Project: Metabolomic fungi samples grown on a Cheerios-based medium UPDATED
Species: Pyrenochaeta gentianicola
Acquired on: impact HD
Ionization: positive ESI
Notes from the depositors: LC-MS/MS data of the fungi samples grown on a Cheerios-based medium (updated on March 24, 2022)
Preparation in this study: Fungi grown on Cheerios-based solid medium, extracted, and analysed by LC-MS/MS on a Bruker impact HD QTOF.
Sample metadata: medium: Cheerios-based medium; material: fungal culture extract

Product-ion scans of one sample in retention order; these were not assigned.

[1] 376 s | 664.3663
[(97.067, 26);(111.081, 22);(121.101, 20);(123.043, 100);(123.081, 28);(123.116, 21);(137.058, 86);(181.087, 49);(193.084, 31);(195.101, 32);(197.081, 79);(208.135, 22);(209.080, 89);(211.095, 42);(237.111, 56);(253.107, 24);(255.122, 66);(256.129, 23);(267.122, 22);(283.123, 21);(291.127, 21);(293.138, 27);(307.154, 23);(311.148, 34);(325.164, 23);(329.157, 40);(341.160, 34);(343.171, 20);(345.157, 40);(353.157, 27);(357.159, 20);(365.155, 21);(385.184, 25);(403.200, 25);(449.266, 25);(661.450, 22)]

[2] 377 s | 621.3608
[(123.042, 1);(137.057, 1);(181.085, 1);(209.080, 1);(323.148, 1);(393.971, 1);(455.987, 1);(465.247, 1);(475.995, 1);(477.991, 2);(491.226, 1);(519.295, 4);(520.297, 2);(521.307, 7);(522.310, 2);(540.006, 3);(558.017, 1);(565.299, 2);(566.302, 1);(619.438, 1);(621.361, 100)]

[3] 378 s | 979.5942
[(123.042, 4);(211.096, 2);(395.177, 2);(395.195, 2);(397.185, 6);(397.214, 3);(399.201, 8);(401.184, 3);(401.214, 2);(403.195, 8);(602.363, 4);(604.382, 100);(605.387, 31);(606.388, 6);(621.359, 2);(671.423, 3);(979.593, 49)]

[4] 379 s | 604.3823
[(474.248, 1);(492.254, 1);(546.304, 2);(547.307, 1);(548.320, 9);(549.322, 3);(550.324, 1);(602.366, 19);(604.382, 100)]

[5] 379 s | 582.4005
[(123.043, 7);(136.076, 8);(151.039, 5);(169.051, 22);(179.034, 30);(190.124, 5);(202.123, 14);(203.108, 6);(204.138, 19);(205.140, 5);(220.134, 9);(230.119, 100);(231.121, 14);(232.134, 86);(233.138, 14);(248.129, 19);(258.114, 16);(260.092, 12);(260.128, 10);(274.109, 8);(276.124, 83);(277.126, 16);(278.137, 8);(294.135, 26);(295.139, 6);(302.103, 51);(303.107, 12);(304.119, 34);(305.121, 5);(320.114, 6);(322.129, 49);(323.135, 9);(325.213, 6);(332.186, 10);(376.176, 8);(378.192, 7)]

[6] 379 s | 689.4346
[(123.042, 18);(137.058, 11);(138.063, 5);(181.084, 8);(195.099, 5);(197.078, 7);(209.077, 15);(211.094, 5);(223.097, 5);(237.109, 8);(251.097, 4);(253.103, 5);(253.142, 4);(255.121, 7);(256.130, 4);(267.119, 6);(271.116, 6);(283.114, 6);(297.129, 4);(329.159, 8);(337.238, 6);(341.156, 6);(353.164, 4);(353.232, 5);(357.151, 5);(369.152, 4);(369.192, 4);(381.190, 4);(399.197, 4);(415.197, 6);(517.324, 8);(633.368, 6);(686.439, 6);(687.359, 6);(687.481, 22);(689.433, 100)]

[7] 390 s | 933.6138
[(95.086, 2);(109.102, 2);(135.118, 2);(137.132, 2);(163.149, 5);(239.236, 4);(243.209, 9);(244.216, 2);(257.247, 2);(261.222, 41);(262.226, 10);(279.232, 4);(313.274, 100);(314.278, 20);(315.281, 2);(317.247, 5);(335.259, 81);(336.262, 16);(353.268, 4);(354.272, 2);(573.490, 27);(574.491, 11);(575.495, 3);(591.500, 24);(592.500, 9);(593.508, 3);(615.457, 3)]

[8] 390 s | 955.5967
[(123.042, 2);(137.061, 1);(177.093, 1);(181.085, 2);(195.097, 1);(209.082, 1);(223.095, 1);(227.128, 1);(233.115, 2);(237.112, 2);(261.221, 3);(277.217, 4);(313.276, 1);(323.148, 1);(335.258, 5);(336.258, 1);(337.277, 2);(339.292, 7);(351.253, 2);(365.196, 1);(369.186, 1);(423.200, 1);(439.228, 1);(479.264, 1);(599.510, 2);(613.476, 3);(614.479, 2);(615.457, 5);(616.461, 1);(617.512, 2);(635.376, 2);(659.368, 2);(699.355, 6);(700.358, 2);(793.538, 1);(955.595, 100)]

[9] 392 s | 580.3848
[(121.101, 10);(123.043, 23);(123.078, 12);(123.118, 10);(137.057, 18);(181.083, 22);(191.069, 10);(195.102, 17);(197.080, 12);(202.123, 12);(209.078, 12);(221.117, 15);(233.117, 10);(237.112, 14);(246.117, 10);(255.121, 10);(277.140, 13);(279.159, 9);(293.140, 11);(295.116, 15);(295.148, 14);(300.295, 18);(302.177, 23);(307.153, 10);(321.203, 11);(323.151, 21);(329.159, 11);(330.176, 12);(337.165, 11);(348.182, 14);(362.229, 20);(376.248, 10);(404.245, 23);(478.317, 30);(524.326, 15);(580.385, 100)]

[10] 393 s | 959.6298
[(97.104, 2);(109.102, 2);(121.102, 2);(123.117, 2);(133.101, 2);(135.116, 3);(149.133, 5);(161.131, 3);(163.151, 3);(177.167, 2);(187.151, 2);(233.226, 2);(243.212, 10);(261.222, 42);(262.225, 7);(265.253, 6);(317.251, 4);(335.259, 86);(336.263, 20);(337.272, 7);(339.291, 100);(340.294, 27);(341.293, 2);(353.270, 5);(354.270, 2);(599.503, 33);(600.505, 12);(615.460, 6);(617.514, 42);(618.515, 16);(619.524, 5);(955.592, 3);(956.595, 5);(957.604, 2)]

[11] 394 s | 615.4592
[(95.088, 2);(123.042, 7);(123.081, 3);(137.058, 6);(179.105, 3);(181.083, 6);(183.063, 3);(193.081, 3);(195.100, 6);(197.079, 3);(209.080, 4);(211.098, 3);(237.111, 3);(239.091, 2);(251.127, 3);(253.108, 3);(253.142, 3);(255.120, 6);(267.121, 3);(269.139, 4);(295.149, 3);(309.171, 2);(311.152, 4);(313.162, 4);(319.225, 6);(329.160, 7);(333.208, 3);(335.219, 18);(336.223, 4);(337.236, 66);(338.239, 14);(339.246, 3);(341.158, 2);(369.186, 2);(613.446, 22);(615.460, 100)]

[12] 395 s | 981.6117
[(123.043, 9);(124.051, 5);(137.063, 7);(153.051, 4);(177.092, 5);(181.083, 9);(193.088, 4);(195.101, 6);(207.099, 4);(211.094, 5);(235.132, 5);(237.110, 4);(251.126, 5);(253.104, 4);(255.122, 6);(269.136, 6);(309.167, 5);(369.194, 4);(387.193, 5);(411.201, 5);(443.234, 5);(459.221, 7);(461.240, 4);(469.240, 4);(483.250, 4);(501.275, 5);(527.242, 4);(551.260, 6);(665.503, 4);(685.375, 8);(699.359, 4);(700.355, 4);(977.603, 5);(978.587, 5);(979.591, 28);(981.605, 100)]

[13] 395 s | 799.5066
[(123.042, 3);(137.059, 2);(151.072, 3);(181.084, 1);(184.073, 6);(195.101, 1);(197.078, 1);(209.079, 2);(211.090, 1);(219.124, 2);(223.095, 1);(237.109, 2);(251.125, 1);(255.121, 2);(266.150, 2);(279.157, 15);(280.161, 3);(311.148, 1);(325.167, 1);(360.218, 2);(383.205, 1);(407.241, 33);(408.245, 8);(409.219, 1);(409.249, 1);(415.192, 1);(439.232, 1);(488.299, 23);(489.302, 6);(490.308, 1);(663.409, 17);(664.413, 8);(665.422, 1);(743.451, 1);(797.486, 1);(799.508, 100)]

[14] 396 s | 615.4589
[(123.042, 10);(123.081, 4);(149.133, 4);(179.069, 3);(179.105, 3);(181.085, 11);(195.100, 6);(197.079, 5);(209.081, 4);(221.116, 5);(223.096, 4);(235.131, 6);(237.113, 6);(239.091, 4);(253.105, 4);(255.119, 5);(281.138, 3);(295.152, 8);(306.279, 7);(309.130, 4);(309.171, 3);(311.148, 5);(313.164, 8);(319.229, 5);(329.156, 7);(335.219, 20);(336.221, 6);(337.236, 100);(338.238, 22);(339.250, 8);(341.155, 4);(367.171, 3);(369.190, 6);(612.428, 5);(613.444, 20);(615.460, 30)]

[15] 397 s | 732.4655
[(602.333, 1);(676.403, 5);(677.405, 2);(678.405, 1);(730.449, 9);(732.465, 100)]

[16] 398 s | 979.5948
[(123.043, 2);(195.097, 1);(197.079, 1);(267.110, 1);(271.118, 1);(307.153, 1);(311.145, 1);(335.261, 1);(336.259, 1);(355.173, 1);(425.180, 1);(473.242, 1);(515.245, 1);(537.286, 1);(627.380, 2);(646.422, 1);(649.397, 1);(699.357, 6);(700.357, 2);(732.467, 1);(817.546, 1);(976.586, 3);(977.505, 1);(977.596, 2);(979.595, 100)]

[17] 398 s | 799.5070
[(123.042, 6);(123.081, 3);(137.057, 5);(151.073, 3);(165.056, 3);(181.083, 5);(184.074, 22);(197.080, 2);(209.077, 3);(211.098, 3);(223.096, 3);(237.113, 5);(261.223, 5);(267.119, 4);(279.156, 3);(311.147, 3);(360.219, 4);(367.172, 3);(407.241, 35);(408.241, 10);(413.175, 2);(425.216, 3);(427.227, 3);(429.208, 3);(447.222, 3);(488.300, 32);(489.302, 8);(503.278, 3);(577.346, 5);(578.357, 6);(663.407, 11);(664.416, 5);(732.465, 3);(733.476, 2);(797.508, 3);(799.507, 100)]

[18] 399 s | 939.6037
[(91.051, 6);(99.045, 6);(119.085, 14);(123.041, 10);(123.117, 7);(127.037, 6);(179.067, 7);(181.087, 10);(183.061, 5);(195.102, 5);(197.079, 6);(209.074, 6);(237.110, 6);(239.128, 8);(255.121, 9);(269.134, 10);(271.117, 5);(279.158, 6);(335.257, 9);(337.275, 6);(365.169, 6);(397.183, 7);(399.197, 7);(403.198, 9);(407.243, 8);(437.218, 5);(457.210, 5);(563.356, 13);(627.377, 7);(644.418, 6);(649.209, 5);(689.246, 8);(767.290, 26);(807.319, 17);(885.367, 100);(886.367, 19)]

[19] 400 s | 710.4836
[(123.041, 11);(179.034, 16);(256.133, 24);(260.092, 18);(260.128, 13);(284.129, 100);(285.134, 20);(286.145, 32);(300.125, 17);(302.139, 68);(303.145, 14);(304.152, 16);(312.124, 26);(314.139, 15);(328.119, 17);(330.135, 94);(331.138, 15);(332.148, 15);(346.129, 16);(348.146, 56);(349.149, 11);(358.130, 19);(358.202, 45);(359.205, 13);(374.124, 46);(375.127, 11);(376.139, 68);(384.182, 13);(386.197, 60);(387.202, 16);(394.151, 22);(404.208, 23);(430.186, 19);(432.276, 9);(450.212, 13);(460.269, 24)]

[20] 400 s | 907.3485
[(123.045, 2);(137.058, 2);(138.065, 2);(181.084, 3);(193.087, 2);(195.101, 3);(197.080, 3);(209.081, 3);(209.111, 2);(211.096, 4);(237.111, 3);(251.126, 2);(255.122, 3);(283.119, 2);(295.109, 2);(309.170, 2);(323.147, 1);(341.159, 3);(385.190, 1);(407.241, 4);(427.234, 2);(441.203, 2);(443.228, 2);(455.225, 2);(463.318, 2);(469.207, 2);(473.235, 3);(488.305, 3);(489.235, 2);(560.387, 2);(563.356, 1);(591.385, 1);(651.409, 9);(652.412, 3);(904.567, 2);(907.349, 100)]

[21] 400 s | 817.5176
[(121.062, 1);(123.042, 3);(137.057, 2);(179.069, 1);(181.083, 2);(184.074, 1);(193.083, 1);(195.100, 1);(197.077, 2);(209.079, 3);(211.093, 1);(235.130, 1);(237.112, 3);(239.089, 1);(251.125, 2);(253.105, 3);(255.120, 3);(267.119, 2);(309.135, 1);(311.147, 1);(379.178, 1);(379.207, 1);(415.198, 1);(439.229, 1);(441.208, 2);(443.225, 2);(455.224, 1);(457.206, 1);(457.242, 1);(521.310, 2);(537.304, 2);(645.410, 2);(761.451, 4);(814.525, 3);(815.522, 1);(817.520, 100)]

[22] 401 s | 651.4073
[(123.042, 1);(193.083, 2);(195.101, 1);(197.079, 2);(205.087, 1);(209.079, 1);(221.115, 1);(223.095, 3);(235.132, 1);(237.110, 2);(255.121, 1);(265.109, 1);(279.087, 1);(279.158, 3);(295.153, 1);(323.145, 1);(329.155, 1);(335.184, 1);(353.194, 1);(396.282, 1);(521.273, 2);(568.419, 1);(590.408, 2);(593.329, 5);(594.337, 2);(595.346, 6);(596.345, 2);(648.438, 4);(649.394, 43);(651.409, 100)]

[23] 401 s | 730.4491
[(123.043, 3);(137.059, 3);(164.080, 1);(181.084, 2);(183.065, 2);(195.100, 3);(197.079, 2);(209.079, 3);(211.094, 2);(223.094, 2);(237.107, 3);(251.125, 1);(253.105, 1);(255.122, 3);(267.119, 2);(279.124, 1);(279.157, 5);(295.154, 1);(327.146, 1);(329.161, 1);(361.211, 2);(385.183, 2);(386.191, 1);(387.200, 1);(415.191, 1);(477.322, 1);(618.331, 1);(671.474, 2);(672.445, 3);(674.387, 7);(675.392, 2);(676.400, 5);(677.400, 2);(727.485, 3);(728.492, 2);(730.450, 100)]

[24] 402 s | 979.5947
[(137.059, 1);(181.083, 2);(195.099, 1);(197.078, 1);(221.114, 1);(223.093, 1);(253.100, 1);(255.122, 2);(261.226, 1);(265.108, 1);(295.160, 1);(329.152, 1);(353.159, 1);(365.195, 1);(407.234, 1);(415.188, 1);(439.229, 1);(443.224, 1);(459.221, 1);(529.257, 1);(537.297, 1);(560.395, 1);(646.430, 1);(647.426, 1);(650.419, 1);(651.408, 2);(699.356, 7);(700.362, 2);(732.455, 1);(817.533, 1);(818.527, 1);(975.591, 1);(976.460, 1);(976.600, 15);(977.598, 12);(979.594, 100)]

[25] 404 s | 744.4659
[(123.042, 1);(137.058, 1);(181.084, 1);(197.081, 1);(209.077, 1);(255.120, 1);(614.331, 1);(632.339, 1);(688.402, 6);(689.408, 2);(690.420, 4);(691.424, 1);(744.466, 100)]

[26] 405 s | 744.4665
[(123.043, 2);(137.058, 1);(181.083, 1);(183.062, 1);(193.082, 1);(195.098, 1);(197.079, 1);(209.079, 1);(223.095, 1);(237.110, 2);(239.128, 1);(251.126, 1);(255.120, 1);(291.160, 1);(293.143, 1);(295.151, 1);(300.158, 1);(311.146, 1);(318.171, 1);(323.149, 1);(369.154, 1);(369.187, 1);(385.186, 1);(390.158, 1);(407.242, 1);(614.337, 1);(616.344, 1);(632.341, 1);(663.501, 2);(684.449, 1);(685.477, 2);(688.405, 6);(689.402, 2);(690.418, 6);(691.419, 2);(744.466, 100)]

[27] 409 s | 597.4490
[(121.065, 2);(123.041, 9);(137.058, 2);(179.105, 3);(181.084, 2);(193.084, 4);(195.104, 2);(197.079, 3);(207.099, 2);(209.081, 2);(223.097, 3);(237.111, 3);(251.128, 2);(253.103, 2);(253.142, 2);(255.120, 2);(267.120, 2);(281.136, 2);(295.153, 3);(301.214, 20);(302.218, 3);(304.263, 2);(311.148, 2);(319.226, 35);(320.228, 6);(329.159, 4);(341.161, 2);(467.264, 2);(579.439, 85);(580.441, 32);(581.445, 6);(597.450, 100)]

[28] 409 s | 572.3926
[(119.049, 1);(121.063, 1);(123.043, 3);(137.059, 2);(147.117, 1);(163.073, 1);(174.127, 1);(175.112, 3);(177.091, 1);(181.085, 2);(195.101, 1);(197.078, 1);(202.123, 13);(203.130, 2);(220.136, 6);(230.119, 4);(237.111, 2);(248.129, 19);(249.132, 3);(255.121, 1);(266.140, 20);(267.142, 4);(288.124, 5);(295.152, 1);(317.175, 3);(329.159, 1);(348.142, 4);(399.234, 1);(400.246, 16);(401.250, 3);(460.268, 21);(461.272, 6);(462.276, 1);(512.371, 17);(513.376, 7);(572.393, 100)]

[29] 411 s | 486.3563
[(109.104, 2);(123.042, 6);(137.059, 3);(137.098, 2);(138.067, 3);(151.073, 2);(167.067, 2);(177.090, 2);(179.069, 3);(181.085, 3);(195.101, 3);(197.078, 2);(207.095, 2);(209.077, 6);(221.081, 2);(221.115, 2);(223.095, 4);(237.112, 4);(237.148, 2);(251.127, 2);(255.119, 2);(262.107, 6);(263.119, 2);(265.105, 2);(267.119, 2);(267.151, 2);(279.122, 3);(281.135, 2);(283.118, 3);(295.153, 5);(297.130, 2);(374.230, 35);(375.236, 6);(483.256, 3);(484.262, 3);(486.355, 100)]

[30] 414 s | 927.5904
[(123.043, 1);(151.074, 3);(155.066, 1);(166.100, 1);(181.086, 1);(197.080, 1);(219.123, 5);(220.127, 1);(223.095, 1);(237.113, 1);(253.105, 2);(255.120, 1);(266.149, 4);(267.153, 1);(279.157, 4);(280.163, 1);(291.148, 1);(319.225, 2);(347.207, 3);(351.176, 1);(360.218, 1);(367.176, 1);(407.241, 16);(408.245, 3);(453.215, 1);(488.298, 2);(535.331, 1);(597.447, 1);(616.384, 16);(617.385, 5);(618.399, 1);(663.410, 6);(664.409, 2);(705.433, 1);(925.595, 1);(927.590, 100)]

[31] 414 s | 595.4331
[(123.042, 9);(149.131, 3);(177.089, 4);(179.067, 3);(179.107, 3);(181.085, 4);(193.084, 3);(195.099, 5);(197.080, 3);(209.079, 4);(221.116, 3);(235.130, 3);(237.111, 5);(249.108, 3);(255.121, 4);(261.221, 5);(267.123, 3);(279.119, 3);(279.234, 3);(295.113, 5);(295.154, 4);(301.215, 18);(302.215, 3);(303.232, 3);(307.153, 3);(309.168, 4);(317.210, 72);(318.214, 16);(319.225, 70);(320.228, 9);(321.168, 4);(323.144, 3);(349.158, 3);(579.442, 3);(593.439, 4);(595.433, 100)]

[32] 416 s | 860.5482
[(804.484, 3);(805.490, 1);(858.532, 8);(860.548, 100)]

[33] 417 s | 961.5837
[(122.096, 2);(123.041, 2);(138.065, 1);(181.082, 1);(193.082, 1);(195.100, 1);(197.080, 1);(209.080, 2);(211.088, 1);(223.094, 1);(237.109, 1);(243.210, 1);(261.221, 2);(267.123, 2);(311.149, 1);(329.152, 1);(335.257, 1);(359.171, 1);(369.192, 1);(381.187, 1);(385.186, 2);(499.255, 1);(597.455, 2);(617.514, 1);(681.344, 5);(682.352, 1);(683.367, 4);(684.369, 1);(774.475, 1);(775.474, 1);(799.540, 1);(800.534, 1);(957.614, 1);(958.612, 2);(959.614, 3);(961.584, 100)]

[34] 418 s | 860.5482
[(802.467, 1);(804.486, 3);(805.488, 1);(858.533, 20);(860.548, 100)]

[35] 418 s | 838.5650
[(123.044, 9);(181.085, 10);(195.096, 9);(209.079, 11);(310.145, 14);(328.156, 11);(329.156, 8);(338.139, 32);(339.142, 12);(356.150, 31);(357.147, 10);(358.164, 11);(374.161, 18);(384.145, 48);(384.213, 10);(400.139, 10);(402.155, 100);(403.162, 17);(412.211, 16);(420.169, 26);(421.172, 9);(430.153, 16);(440.206, 24);(441.206, 8);(448.162, 49);(456.202, 9);(458.218, 51);(459.220, 12);(476.230, 10);(486.287, 13);(504.223, 12);(514.281, 39);(515.281, 18);(532.294, 14);(588.354, 16);(634.364, 9)]

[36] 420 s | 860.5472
[(415.176, 4);(471.237, 5);(472.238, 1);(527.301, 5);(528.303, 2);(563.226, 1);(581.239, 2);(802.467, 4);(803.469, 1);(804.487, 3);(858.533, 65);(860.547, 100)]

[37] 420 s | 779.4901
[(137.058, 1);(181.084, 1);(295.118, 1);(649.350, 1);(721.412, 2);(723.427, 5);(724.430, 1);(776.513, 1);(777.475, 30);(779.491, 100)]

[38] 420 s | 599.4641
[(123.042, 16);(137.058, 6);(179.070, 4);(181.087, 10);(183.063, 7);(195.101, 8);(197.079, 9);(209.080, 9);(211.093, 4);(237.111, 9);(251.123, 4);(253.104, 5);(253.141, 8);(255.122, 10);(265.103, 5);(279.121, 5);(293.137, 5);(295.114, 5);(295.151, 9);(299.197, 8);(309.139, 5);(311.146, 5);(313.165, 5);(317.209, 18);(318.215, 10);(319.225, 22);(320.229, 4);(321.243, 7);(329.159, 13);(353.199, 5);(579.441, 8);(581.453, 7);(596.443, 6);(597.320, 5);(597.448, 55);(599.464, 100)]

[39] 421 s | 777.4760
[(123.042, 1);(137.059, 1);(181.087, 1);(195.100, 1);(197.078, 1);(255.122, 1);(279.155, 2);(295.118, 1);(329.154, 1);(334.168, 1);(647.350, 1);(649.355, 1);(665.352, 1);(714.494, 1);(715.498, 1);(721.414, 5);(722.414, 2);(723.429, 3);(724.430, 1);(774.513, 6);(775.517, 4);(777.476, 100)]

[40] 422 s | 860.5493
[(123.043, 5);(137.058, 4);(164.080, 2);(181.085, 3);(195.100, 4);(197.080, 3);(209.082, 2);(211.095, 2);(223.092, 2);(235.135, 2);(237.111, 2);(251.125, 2);(253.107, 2);(253.142, 2);(255.120, 2);(266.150, 2);(269.138, 2);(279.156, 3);(295.151, 2);(311.150, 2);(327.146, 2);(351.175, 1);(353.155, 2);(369.193, 2);(383.201, 2);(387.199, 2);(407.242, 2);(437.225, 2);(443.220, 3);(471.218, 2);(800.524, 1);(804.490, 3);(805.486, 2);(857.571, 2);(858.533, 11);(860.547, 100)]
